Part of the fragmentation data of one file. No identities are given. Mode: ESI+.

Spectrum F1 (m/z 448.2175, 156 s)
448.218: 999

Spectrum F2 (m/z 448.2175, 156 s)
116.020: 379
163.039: 369
212.778: 400
448.217: 999

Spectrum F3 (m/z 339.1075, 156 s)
339.107: 999

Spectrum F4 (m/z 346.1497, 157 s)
346.150: 999

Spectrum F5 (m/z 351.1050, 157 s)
351.105: 999

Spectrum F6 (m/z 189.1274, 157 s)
187.133: 9
189.127: 999

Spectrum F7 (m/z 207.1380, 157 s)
207.138: 999

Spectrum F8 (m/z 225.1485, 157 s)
225.148: 999

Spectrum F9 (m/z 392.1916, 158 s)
392.192: 999

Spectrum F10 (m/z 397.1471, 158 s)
397.147: 999

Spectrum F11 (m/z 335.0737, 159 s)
335.074: 999

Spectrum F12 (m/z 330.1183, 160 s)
330.118: 999

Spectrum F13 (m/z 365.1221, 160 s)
365.122: 999

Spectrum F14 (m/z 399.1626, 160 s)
399.162: 999

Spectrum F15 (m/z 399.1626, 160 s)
70.881: 11
77.078: 11
119.880: 11
237.109: 32
254.880: 12
281.326: 12
391.894: 12
399.163: 999

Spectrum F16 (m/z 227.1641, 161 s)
227.164: 999

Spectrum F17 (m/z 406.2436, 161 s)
406.244: 999

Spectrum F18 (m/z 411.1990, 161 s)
411.199: 999

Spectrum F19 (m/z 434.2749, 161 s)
434.275: 999

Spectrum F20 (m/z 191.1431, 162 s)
191.143: 999

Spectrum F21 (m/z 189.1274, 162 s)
189.127: 999

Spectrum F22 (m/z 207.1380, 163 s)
207.138: 999

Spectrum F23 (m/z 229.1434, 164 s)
225.149: 193
229.143: 999

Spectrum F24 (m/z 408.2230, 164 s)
404.228: 22
408.223: 999

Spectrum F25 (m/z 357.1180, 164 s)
357.118: 999

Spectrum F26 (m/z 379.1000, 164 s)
379.100: 999

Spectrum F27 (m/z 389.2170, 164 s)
389.217: 999

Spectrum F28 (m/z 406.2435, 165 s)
406.244: 999

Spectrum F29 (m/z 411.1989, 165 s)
411.199: 999

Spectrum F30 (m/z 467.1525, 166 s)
467.153: 999

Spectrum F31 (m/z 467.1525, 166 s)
51.904: 23
51.906: 53
61.982: 15
62.026: 19
96.958: 16
467.153: 999

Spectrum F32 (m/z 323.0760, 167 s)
323.076: 999

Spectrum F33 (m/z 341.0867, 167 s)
341.087: 999

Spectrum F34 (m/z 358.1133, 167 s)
358.113: 999

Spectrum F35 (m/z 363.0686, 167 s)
363.069: 999

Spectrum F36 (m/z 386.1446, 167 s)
386.144: 999

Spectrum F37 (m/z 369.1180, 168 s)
369.118: 999

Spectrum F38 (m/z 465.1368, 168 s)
465.137: 999

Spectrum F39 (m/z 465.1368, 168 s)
51.680: 27
51.682: 44
54.133: 13
58.197: 16
58.631: 13
61.745: 12
66.372: 15
80.814: 14
85.733: 14
96.836: 34
119.436: 14
314.761: 15
465.137: 999

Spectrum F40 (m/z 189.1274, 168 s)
187.133: 15
189.127: 999

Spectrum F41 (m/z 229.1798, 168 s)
229.180: 999

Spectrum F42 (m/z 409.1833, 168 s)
409.183: 999

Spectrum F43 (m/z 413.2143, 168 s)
413.215: 999

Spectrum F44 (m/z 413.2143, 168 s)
62.011: 12
145.958: 12
211.995: 11
221.002: 13
413.215: 999

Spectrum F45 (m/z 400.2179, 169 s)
400.218: 999

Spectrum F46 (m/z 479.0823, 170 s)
479.082: 999

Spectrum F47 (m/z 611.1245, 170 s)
611.124: 999

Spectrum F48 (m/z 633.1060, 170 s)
633.106: 999

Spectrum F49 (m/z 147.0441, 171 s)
147.044: 999

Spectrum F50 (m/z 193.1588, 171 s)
193.159: 999

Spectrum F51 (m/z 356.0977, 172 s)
356.098: 999

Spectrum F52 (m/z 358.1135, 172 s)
358.114: 999

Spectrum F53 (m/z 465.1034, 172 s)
465.103: 999

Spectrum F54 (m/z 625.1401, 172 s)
625.140: 999

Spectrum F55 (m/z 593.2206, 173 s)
593.221: 999

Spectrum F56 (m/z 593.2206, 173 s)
113.028: 91
149.043: 93
397.328: 121
593.221: 999

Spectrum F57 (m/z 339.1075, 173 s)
339.108: 999

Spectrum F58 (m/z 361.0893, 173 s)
361.089: 999

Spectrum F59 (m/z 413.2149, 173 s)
413.215: 999

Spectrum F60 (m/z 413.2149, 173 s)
218.133: 9
316.223: 9
339.140: 10
339.967: 8
413.215: 999

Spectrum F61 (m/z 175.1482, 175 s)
175.148: 999

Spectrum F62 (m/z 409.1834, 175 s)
409.183: 999

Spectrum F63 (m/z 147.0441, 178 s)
145.050: 376
147.044: 999

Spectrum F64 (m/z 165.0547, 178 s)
163.060: 55
165.055: 999

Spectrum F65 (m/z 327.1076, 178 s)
327.108: 999

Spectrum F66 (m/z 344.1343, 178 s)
344.134: 999

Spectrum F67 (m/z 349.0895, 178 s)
349.090: 999

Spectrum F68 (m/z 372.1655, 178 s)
371.169: 30
372.165: 999

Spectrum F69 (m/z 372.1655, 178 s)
65.029: 881
126.997: 907
248.167: 938
301.276: 999

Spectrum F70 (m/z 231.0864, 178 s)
227.091: 108
231.086: 999

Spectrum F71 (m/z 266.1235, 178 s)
266.124: 999

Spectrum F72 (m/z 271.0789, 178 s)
271.079: 999

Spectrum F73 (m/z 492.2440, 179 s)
492.244: 999

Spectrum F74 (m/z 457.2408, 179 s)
457.241: 999
